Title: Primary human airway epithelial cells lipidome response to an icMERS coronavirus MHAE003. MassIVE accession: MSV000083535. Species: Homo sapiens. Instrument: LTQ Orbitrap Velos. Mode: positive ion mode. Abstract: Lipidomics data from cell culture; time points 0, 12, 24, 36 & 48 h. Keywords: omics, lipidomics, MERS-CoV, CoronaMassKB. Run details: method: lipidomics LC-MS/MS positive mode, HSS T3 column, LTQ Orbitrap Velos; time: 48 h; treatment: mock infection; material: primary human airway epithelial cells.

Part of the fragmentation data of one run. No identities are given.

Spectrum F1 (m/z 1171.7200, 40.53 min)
++++, > 60 %: 619.2740, 1063.9801, 1087.0015, 1111.4860, 1154.1432
+++, 25–60 %: 513.2953, 580.7303, 645.4484, 681.4573, 786.7064, 851.2444, 858.0552, 901.7760, 1001.7642, 1005.3994, 1071.2178, 1126.4052
++, 5–25 %: 602.3606, 656.2653, 816.8512, 1030.7129, 1155.2529

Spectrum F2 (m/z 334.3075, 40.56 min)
++++, > 60 %: 165.1654, 315.7584
+++, 25–60 %: 108.1051, 175.2115, 221.2817, 232.2466, 235.2535, 249.2056, 253.2398, 271.2515
++, 5–25 %: 215.1412, 219.9619, 227.2865, 260.1679, 299.0874

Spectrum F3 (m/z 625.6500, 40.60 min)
++++, > 60 %: 315.2013, 569.5208, 607.6783
+++, 25–60 %: 608.6479
++, 5–25 %: 315.9370, 341.3732, 393.6576, 463.7073, 493.6552, 505.5846, 509.5566, 513.5542, 524.6562, 549.9797, 551.5544, 562.9548, 565.6195, 567.5961, 589.8575, 593.6470, 606.9291, 617.2068

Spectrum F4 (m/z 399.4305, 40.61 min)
++++, > 60 %: 299.3268
++, 5–25 %: 189.2024, 199.2511, 255.3032, 300.0936
+, ≤ 5 %: 129.1507, 313.8716

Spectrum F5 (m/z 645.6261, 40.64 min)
++++, > 60 %: 533.6639
+++, 25–60 %: 598.7636, 627.7527
++, 5–25 %: 475.4378, 490.5951, 491.6523, 532.6012, 542.6263, 560.3941, 573.8107, 582.5159, 585.5056, 587.5834, 589.6807, 599.7680, 600.8708, 609.7009, 628.7017, 630.7527
+, ≤ 5 %: 460.5327, 541.7512, 588.6840

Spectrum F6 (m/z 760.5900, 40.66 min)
++++, > 60 %: 184.0939
++, 5–25 %: 281.1685, 505.3613, 575.6903, 742.6907, 743.6602
+, ≤ 5 %: 503.2128, 506.4574, 522.5901

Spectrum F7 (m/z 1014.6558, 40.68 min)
++++, > 60 %: 528.7075
+++, 25–60 %: 690.7193, 852.8264
++, 5–25 %: 510.7939, 996.9507, 997.9857
+, ≤ 5 %: 672.7404

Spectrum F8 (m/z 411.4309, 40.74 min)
++++, > 60 %: 285.3285, 392.6753
+++, 25–60 %: 217.1729, 323.3137, 354.3925
++, 5–25 %: 267.3233, 307.3789, 319.3681, 324.3355, 326.2054

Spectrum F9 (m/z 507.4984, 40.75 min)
++++, > 60 %: 447.6506, 471.6964, 499.2028
+++, 25–60 %: 225.0004, 460.7296, 461.7254
++, 5–25 %: 123.1540, 297.2577, 381.4654, 394.4742, 408.4482, 415.6584, 419.6636, 446.9738, 448.8244, 452.6575, 462.6929, 463.7376, 464.4285, 473.8376, 475.5775, 479.6946

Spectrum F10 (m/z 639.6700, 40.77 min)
++++, > 60 %: 517.5502, 583.5252, 621.6511
+++, 25–60 %: 309.3018, 519.5558, 579.7793, 622.5789
++, 5–25 %: 329.3614, 401.3448, 413.4388, 439.3308, 503.5378, 515.7533, 561.6810, 565.7338, 576.7697, 581.7991, 584.4510, 594.7358, 596.9299, 597.7321, 603.7580

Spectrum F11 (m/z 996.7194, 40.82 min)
++++, > 60 %: 255.3216
+++, 25–60 %: 227.2414
++, 5–25 %: 227.9388, 979.9487

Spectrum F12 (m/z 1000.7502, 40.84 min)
++++, > 60 %: 984.0096
+++, 25–60 %: 256.2586, 359.3837, 387.4649
++, 5–25 %: 228.9496, 271.3318, 315.3003, 388.4130, 431.2362, 535.6749, 563.7160, 729.7775, 757.8562, 838.8817, 982.8888
+, ≤ 5 %: 802.0026

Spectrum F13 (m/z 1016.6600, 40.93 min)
++++, > 60 %: 529.7061, 530.8018, 854.8724
+++, 25–60 %: 528.7541, 690.8474, 854.2588
++, 5–25 %: 510.7982, 511.6812, 512.6683, 535.7077, 604.7210, 650.8022, 691.8295, 692.8527, 817.8557, 828.6310, 835.7445, 853.0142, 960.6814, 981.0229, 998.8684, 1007.9751

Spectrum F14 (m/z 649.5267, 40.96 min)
++++, > 60 %: 184.0709
++, 5–25 %: 631.6606

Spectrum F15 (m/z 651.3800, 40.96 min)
++++, > 60 %: 539.2556, 595.3181
+++, 25–60 %: 651.3813
++, 5–25 %: 184.0733, 483.1933

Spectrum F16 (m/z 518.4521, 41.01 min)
++++, > 60 %: 406.4417
+++, 25–60 %: 405.4525
++, 5–25 %: 251.2706, 291.1916, 363.4168, 473.4249, 500.5876, 501.5224, 502.5349
+, ≤ 5 %: 219.1939, 503.5794

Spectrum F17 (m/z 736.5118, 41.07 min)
++++, > 60 %: 184.1377, 718.7432, 719.7125
++, 5–25 %: 185.1320, 474.5001, 496.0028, 504.6832, 549.8143, 551.5298, 595.7659, 621.6925, 638.8134, 651.5822, 662.5610, 673.7966, 676.0361, 676.6437, 677.5603, 678.7802, 683.7848, 691.5553, 727.6030

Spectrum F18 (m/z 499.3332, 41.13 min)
++++, > 60 %: 443.2707
++, 5–25 %: 387.2084, 499.3334

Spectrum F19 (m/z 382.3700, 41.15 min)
++++, > 60 %: 341.1205, 365.3825
+++, 25–60 %: 97.1272
++, 5–25 %: 83.1051, 115.1348, 123.1443, 153.0797, 185.9274, 226.1890, 295.6762, 328.2491, 349.7775, 355.3023, 362.8982

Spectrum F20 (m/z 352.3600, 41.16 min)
++++, > 60 %: 226.2777
+++, 25–60 %: 97.1339, 170.2075
++, 5–25 %: 95.1273, 109.1347, 125.1490, 137.1750, 142.1301, 221.2306, 227.0267, 255.2422, 283.1578, 322.3866, 336.3902
+, ≤ 5 %: 112.1451, 113.1366

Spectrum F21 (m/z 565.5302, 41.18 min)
++++, > 60 %: 547.6637
+++, 25–60 %: 505.6145, 509.5850, 548.5671
++, 5–25 %: 447.5287, 487.5371, 508.7905, 520.7592, 529.6571, 533.6572, 546.9206, 556.9493
+, ≤ 5 %: 378.9692, 424.8295, 501.2127, 517.6641

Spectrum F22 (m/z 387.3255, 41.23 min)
++++, > 60 %: 201.2126
++, 5–25 %: 201.9320, 219.1892, 331.4094

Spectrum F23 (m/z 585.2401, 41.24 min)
++++, > 60 %: 568.2552
++, 5–25 %: 211.2526, 340.1473, 566.7430

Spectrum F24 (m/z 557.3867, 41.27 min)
++++, > 60 %: 501.4776
+++, 25–60 %: 538.6509, 539.5941
++, 5–25 %: 371.4074, 445.3966, 499.5945, 540.4194
+, ≤ 5 %: 475.3907, 511.5879, 521.6575

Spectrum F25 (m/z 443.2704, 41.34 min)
++++, > 60 %: 387.2966
++, 5–25 %: 387.9474, 425.4720
+, ≤ 5 %: 331.2935, 426.4331

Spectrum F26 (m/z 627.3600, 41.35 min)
++++, > 60 %: 505.3685
+++, 25–60 %: 429.3508
++, 5–25 %: 167.0673, 193.1299, 221.1309, 297.1599, 309.2483, 315.3551, 325.2771, 549.4716, 609.5833
+, ≤ 5 %: 323.2541, 427.2928

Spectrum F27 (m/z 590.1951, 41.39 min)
++++, > 60 %: 590.1948
++, 5–25 %: 133.0858, 135.0802, 140.1433, 247.2076, 266.0039, 291.2314, 318.8714, 394.1885, 395.1879
+, ≤ 5 %: 116.1347, 282.9344, 464.5657, 525.4007, 581.0809

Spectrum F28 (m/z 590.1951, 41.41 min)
++++, > 60 %: 571.7597, 572.7491, 573.6589
++, 5–25 %: 262.3115, 394.4868, 473.4528, 505.5917, 515.7228, 516.8684, 527.7006, 529.7150, 530.7799, 531.7209, 532.9984, 533.7382, 534.7094, 544.7097, 545.7277, 546.8480, 548.5471, 557.7753
+, ≤ 5 %: 543.8436

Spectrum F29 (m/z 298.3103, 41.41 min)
++++, > 60 %: 298.3106
++, 5–25 %: 297.3349, 298.3469
+, ≤ 5 %: 298.1802, 298.2085, 298.2506

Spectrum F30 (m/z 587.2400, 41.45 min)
++++, > 60 %: 570.3432
+++, 25–60 %: 569.6618
++, 5–25 %: 342.1580, 500.5912, 568.5895
+, ≤ 5 %: 213.2433, 529.6069

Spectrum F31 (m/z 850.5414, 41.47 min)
++++, > 60 %: 402.2886, 728.5776, 763.7549, 832.9170
+++, 25–60 %: 193.0911, 399.4614, 401.4695, 522.4607, 608.7017, 609.6967, 610.5938, 665.6897, 710.0779, 727.6637, 730.7131, 765.6348, 790.7623, 791.7618
++, 5–25 %: 325.3829, 326.3137, 566.4695, 805.7979

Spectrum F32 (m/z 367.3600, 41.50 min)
++++, > 60 %: 241.2803, 283.3334
+++, 25–60 %: 97.1288, 213.2631, 297.2614
++, 5–25 %: 135.0739, 139.1727, 153.1836, 167.0287, 195.2224, 279.2772, 283.9638, 307.3360, 308.6784

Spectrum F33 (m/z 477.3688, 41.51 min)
++++, > 60 %: 459.5529
++, 5–25 %: 377.4077, 421.4284, 431.5071, 458.7050, 460.3917

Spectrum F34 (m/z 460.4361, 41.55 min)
++++, > 60 %: 131.1125
+++, 25–60 %: 113.0772
++, 5–25 %: 404.4182, 442.5343, 443.5219
+, ≤ 5 %: 125.1464

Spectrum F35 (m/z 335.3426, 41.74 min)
++++, > 60 %: 149.1821, 195.2419
+++, 25–60 %: 111.1515, 151.1998, 163.1976, 165.2052, 265.2699, 279.2505, 280.3115, 307.8730
++, 5–25 %: 236.2657

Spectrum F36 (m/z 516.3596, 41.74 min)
++++, > 60 %: 404.2059, 460.3079
+++, 25–60 %: 149.0597, 233.1511, 403.2010, 486.4308, 498.4750
++, 5–25 %: 95.0854, 110.1026, 123.0801, 124.1424, 142.8501, 218.1185, 220.1432, 220.1551, 375.8936, 456.4316, 474.7070

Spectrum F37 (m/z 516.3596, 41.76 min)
++++, > 60 %: 460.4613, 498.5984
+++, 25–60 %: 499.6057
++, 5–25 %: 233.2356, 431.3725, 458.4998, 459.5330, 465.2474, 471.5470, 481.0686, 484.5221, 486.5807, 497.7321
+, ≤ 5 %: 428.4989, 439.4058

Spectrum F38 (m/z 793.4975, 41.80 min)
++++, > 60 %: 457.3622
+++, 25–60 %: 483.4159
++, 5–25 %: 337.4036, 359.3831, 431.3576, 457.9637, 775.7196

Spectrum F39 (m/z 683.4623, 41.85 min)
++++, > 60 %: 500.4436
+++, 25–60 %: 314.3416, 370.4035, 624.4353
++, 5–25 %: 146.9814
+, ≤ 5 %: 155.0101

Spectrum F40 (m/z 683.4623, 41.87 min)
++++, > 60 %: 624.6214
++, 5–25 %: 623.8159, 664.7917, 665.7000, 666.5631
+, ≤ 5 %: 625.7984

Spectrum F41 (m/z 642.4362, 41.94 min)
++++, > 60 %: 625.5957
+++, 25–60 %: 519.4441
++, 5–25 %: 413.4388, 501.5555, 624.8762
+, ≤ 5 %: 457.6705

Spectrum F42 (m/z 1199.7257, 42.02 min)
++++, > 60 %: 1139.9988, 1182.0178
+++, 25–60 %: 865.7472, 1030.8596, 1053.7010, 1085.6086, 1114.8759, 1141.0581
++, 5–25 %: 511.4918, 583.8381, 613.7515, 768.6791, 792.6785, 809.0745, 851.7478, 924.8954, 990.5266, 1032.2919, 1040.8689, 1113.4528, 1141.9478, 1152.2769

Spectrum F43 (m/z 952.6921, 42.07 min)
++++, > 60 %: 227.2328, 255.2989
++, 5–25 %: 935.8744
+, ≤ 5 %: 256.0254

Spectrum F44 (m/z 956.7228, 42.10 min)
++++, > 60 %: 227.2288, 255.3109
++, 5–25 %: 227.9134, 359.3680, 939.9316

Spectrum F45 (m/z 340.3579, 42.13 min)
++++, > 60 %: 281.2610, 285.1464
+++, 25–60 %: 83.0942, 178.2007, 194.0886, 211.2238, 238.9632, 242.2963, 271.0881, 285.9577
++, 5–25 %: 152.1987

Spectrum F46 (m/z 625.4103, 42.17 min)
++++, > 60 %: 607.6332
+++, 25–60 %: 501.5404, 503.5284, 519.5131
++, 5–25 %: 245.1821, 265.1866, 383.3796, 500.6921, 523.6304, 569.5320, 606.8404
+, ≤ 5 %: 185.2236, 215.2457

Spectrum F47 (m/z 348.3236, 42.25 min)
++++, > 60 %: 330.3726, 331.4002
++, 5–25 %: 189.2401, 288.3324, 306.3301
+, ≤ 5 %: 165.1995, 236.2917, 305.1499

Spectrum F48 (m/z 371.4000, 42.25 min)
++++, > 60 %: 195.0361
+++, 25–60 %: 116.9680, 371.3983
++, 5–25 %: 268.9501, 301.3297, 343.3766, 353.3608
+, ≤ 5 %: 285.0101, 310.9967

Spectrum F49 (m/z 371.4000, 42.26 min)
++++, > 60 %: 355.2196
+++, 25–60 %: 329.1108, 353.3475
++, 5–25 %: 195.1214, 259.2679, 354.2590
+, ≤ 5 %: 203.1700, 311.2427

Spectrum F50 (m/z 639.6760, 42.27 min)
++++, > 60 %: 583.4690, 621.6554
+++, 25–60 %: 579.6703, 622.7466
++, 5–25 %: 413.6658, 493.7301, 509.5458, 515.7216, 517.5946, 519.5504, 527.6796, 542.5954, 551.6801, 563.7914, 565.4396, 576.7872, 580.7714, 581.6655, 594.7903, 604.8808, 607.6111, 631.3282

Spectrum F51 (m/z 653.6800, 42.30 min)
++++, > 60 %: 328.4078
++, 5–25 %: 255.2868, 329.0793, 621.7067, 635.5851
+, ≤ 5 %: 597.6413, 636.5883

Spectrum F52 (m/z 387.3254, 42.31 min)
++++, > 60 %: 201.1530
++, 5–25 %: 173.1144, 219.1215, 243.2622, 331.2901, 369.4012
+, ≤ 5 %: 217.2263

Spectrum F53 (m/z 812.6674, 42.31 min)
++++, > 60 %: 184.0732, 207.9980
+++, 25–60 %: 326.3413, 375.2072, 431.2712, 605.5481
++, 5–25 %: 110.0210, 120.9661, 487.3332, 627.5317
+, ≤ 5 %: 201.1264, 297.1775, 321.3347, 410.9874, 481.5765, 483.7869, 576.0527, 627.2338, 807.2645, 809.2028

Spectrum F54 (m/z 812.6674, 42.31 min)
++++, > 60 %: 487.4420
++, 5–25 %: 431.3967
+, ≤ 5 %: 375.4008, 488.0753

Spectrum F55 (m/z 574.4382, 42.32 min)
++++, > 60 %: 461.4577, 487.4629, 556.6298
+++, 25–60 %: 292.2470, 311.3783, 337.3517, 555.8004
++, 5–25 %: 237.2831, 308.3167, 339.3418, 340.3567, 349.3653, 490.6850, 511.6189, 516.5330, 517.5740, 518.5511, 529.6154, 530.6428, 537.6648, 542.7241, 557.5415

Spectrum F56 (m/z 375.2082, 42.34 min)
++++, > 60 %: 319.1455, 375.2079
++, 5–25 %: 263.0831

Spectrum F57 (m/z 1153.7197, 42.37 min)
++++, > 60 %: 807.6284, 848.7164, 1131.0510, 1135.7651, 1136.7043
+++, 25–60 %: 715.8615, 735.4697, 750.9812, 788.2031, 813.6981, 841.8217, 863.9570, 877.8721, 884.4215, 992.9895, 1034.9911, 1095.5122
++, 5–25 %: 709.4364, 983.8342, 1041.0962, 1066.8911, 1077.6129

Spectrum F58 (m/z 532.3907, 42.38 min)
++++, > 60 %: 375.2079, 431.2709
+++, 25–60 %: 487.3329

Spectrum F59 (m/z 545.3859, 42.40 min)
++++, > 60 %: 487.5145, 529.6218
+++, 25–60 %: 527.6425, 528.6362
++, 5–25 %: 221.2173, 308.3829, 486.7253, 489.5914, 490.4693, 500.8561, 501.5360, 510.6039
+, ≤ 5 %: 431.6801, 472.5207, 499.9672, 511.5796

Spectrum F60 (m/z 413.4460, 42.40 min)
++++, > 60 %: 103.0754
+++, 25–60 %: 94.0558, 119.0420, 149.0592, 151.9898, 227.1256, 255.7357, 276.9440, 291.2704, 327.2928, 344.9721, 354.3703, 357.0428, 396.3282

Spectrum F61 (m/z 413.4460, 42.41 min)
++++, > 60 %: 396.4704, 397.4910
+++, 25–60 %: 357.4103
++, 5–25 %: 191.1903, 302.3701, 355.3608, 356.2027, 378.6565, 386.6643, 398.4204
+, ≤ 5 %: 111.0930, 288.3528, 297.3643, 330.2488, 359.3060, 383.9893

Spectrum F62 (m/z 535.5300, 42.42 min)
++++, > 60 %: 517.6900, 519.2607
+++, 25–60 %: 479.4882, 490.5672, 503.2062
++, 5–25 %: 281.2159, 475.7630, 489.6770
+, ≤ 5 %: 423.4155, 476.9059, 477.7375

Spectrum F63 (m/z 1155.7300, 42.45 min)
++++, > 60 %: 825.6067, 1036.0002
+++, 25–60 %: 801.7349, 993.8578, 1071.1193, 1097.8932, 1101.9622, 1138.4653
++, 5–25 %: 328.2575, 358.3739, 548.6933, 845.1968, 978.0540, 1015.8002, 1018.6309, 1035.0371, 1110.2546, 1113.1783, 1118.3292, 1120.1018, 1137.8424, 1143.7314
